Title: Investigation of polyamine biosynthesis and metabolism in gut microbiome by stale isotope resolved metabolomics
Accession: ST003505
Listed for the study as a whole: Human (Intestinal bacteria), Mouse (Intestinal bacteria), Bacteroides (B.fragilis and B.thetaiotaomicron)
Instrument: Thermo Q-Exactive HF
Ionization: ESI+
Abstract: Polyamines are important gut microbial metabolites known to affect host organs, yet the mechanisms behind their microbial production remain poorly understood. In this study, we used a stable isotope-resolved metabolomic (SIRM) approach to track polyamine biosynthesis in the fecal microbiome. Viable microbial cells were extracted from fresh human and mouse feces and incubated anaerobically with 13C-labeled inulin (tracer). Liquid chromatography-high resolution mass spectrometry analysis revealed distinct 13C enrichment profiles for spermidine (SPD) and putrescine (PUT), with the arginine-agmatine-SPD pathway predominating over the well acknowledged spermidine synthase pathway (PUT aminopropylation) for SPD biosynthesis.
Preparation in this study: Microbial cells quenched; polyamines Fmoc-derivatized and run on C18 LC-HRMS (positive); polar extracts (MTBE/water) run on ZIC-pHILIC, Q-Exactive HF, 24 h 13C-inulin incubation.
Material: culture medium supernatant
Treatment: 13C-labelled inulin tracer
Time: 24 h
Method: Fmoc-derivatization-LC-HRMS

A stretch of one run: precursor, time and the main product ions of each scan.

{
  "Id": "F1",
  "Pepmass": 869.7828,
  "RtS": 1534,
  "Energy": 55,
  "masses": [103.8692,299.8241,326.1443,776.4863],
  "heights": [8887,10000,9810,9731]
}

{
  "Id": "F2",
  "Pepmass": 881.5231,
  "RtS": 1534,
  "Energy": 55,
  "masses": [100.0158,125.9835,321.1966,631.9706,642.9442],
  "heights": [5815,7368,10000,7300,6992]
}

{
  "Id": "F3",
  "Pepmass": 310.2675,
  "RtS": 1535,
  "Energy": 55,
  "masses": [91.9887,93.0666,148.9250,266.1194],
  "heights": [8159,7681,10000,8013]
}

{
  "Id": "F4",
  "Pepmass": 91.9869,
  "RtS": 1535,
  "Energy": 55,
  "masses": [53.0394,65.0393],
  "heights": [2692,10000]
}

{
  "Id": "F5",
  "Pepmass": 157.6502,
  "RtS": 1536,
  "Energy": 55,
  "masses": [65.0255,65.9276,85.8910,102.0136],
  "heights": [9043,10000,8931,9966]
}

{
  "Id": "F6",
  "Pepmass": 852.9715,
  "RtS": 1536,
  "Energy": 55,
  "masses": [65.9591,584.3500,693.8264,757.6505],
  "heights": [7852,8779,10000,8687]
}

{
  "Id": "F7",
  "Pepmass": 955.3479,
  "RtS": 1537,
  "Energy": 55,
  "masses": [122.1741,158.2166,184.9215,240.5471,276.2042,368.8838],
  "heights": [9858,8999,10000,8677,9561,8667]
}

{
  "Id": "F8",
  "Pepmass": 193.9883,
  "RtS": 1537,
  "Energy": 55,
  "masses": [60.4257,136.1597,138.3186,154.0741,183.8604],
  "heights": [8101,8872,8872,8486,10000]
}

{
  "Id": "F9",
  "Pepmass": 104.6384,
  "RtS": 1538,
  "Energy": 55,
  "masses": [55.3089,59.1210,74.9376],
  "heights": [7808,10000,8271]
}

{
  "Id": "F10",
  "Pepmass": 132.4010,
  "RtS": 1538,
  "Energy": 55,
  "masses": [52.7458,53.1119,54.3264,62.7345,77.2908,121.9515,128.8850],
  "heights": [7681,7158,6929,8047,8208,9404,10000]
}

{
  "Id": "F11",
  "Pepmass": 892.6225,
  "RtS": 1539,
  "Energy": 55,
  "masses": [63.9707,69.9573,92.8662,272.7970,336.8583,686.7352],
  "heights": [7715,9463,8267,8135,10000,9199]
}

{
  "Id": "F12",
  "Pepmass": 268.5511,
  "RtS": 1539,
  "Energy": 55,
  "masses": [51.3318,66.3300,148.8513,191.6875,206.9118],
  "heights": [7861,8076,10000,9771,8706]
}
